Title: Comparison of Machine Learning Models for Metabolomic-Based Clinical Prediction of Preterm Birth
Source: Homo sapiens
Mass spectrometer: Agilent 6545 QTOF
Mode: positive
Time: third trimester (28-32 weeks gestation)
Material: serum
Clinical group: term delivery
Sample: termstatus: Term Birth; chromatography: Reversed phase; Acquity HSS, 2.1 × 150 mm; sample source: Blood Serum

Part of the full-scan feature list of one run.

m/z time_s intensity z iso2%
247.093 310 7.7e2 - -
269.098 311 3.7e3 1 -
291.111 311 3.4e3 - -
405.208 312 3.3e3 - -
523.270 312 9.2e2 - -
240.120 312 5.7e3 - -
253.104 312 3.4e3 1 -
436.258 312 2.8e3 - -
406.215 312 2.7e3 2 -
131.085 312 1.8e3 - -
291.143 312 8.1e2 - -
164.104 312 3.2e3 - -
224.125 312 1.8e3 - -
430.299 312 1.2e3 - -
273.131 312 1.1e3 - -
335.106 312 1.1e3 - -
210.110 312 1.1e3 - -
273.027 312 1.0e3 - -
232.190 312 1.0e3 - -
206.082 312 7.9e2 - -
413.176 312 7.8e2 - -
267.155 313 3.0e3 1 -
553.318 313 4.6e3 1 -
167.106 314 2.5e3 - -
135.044 314 9.7e2 - -
123.057 314 2.3e3 - -
208.130 314 1.7e3 - -
173.080 314 1.4e3 - -
312.142 314 1.2e3 - -
455.187 315 9.1e2 - -
217.106 315 4.3e3 1 -
148.543 315 8.4e2 - -
433.239 315 8.1e2 - -
243.119 316 2.7e3 1 -
428.229 316 1.2e3 2 -
329.119 316 1.1e3 - -
728.748 316 9.8e2 2 -
725.742 316 7.4e2 2 -
130.123 316 1.4e3 - -
731.757 316 1.1e3 2 -
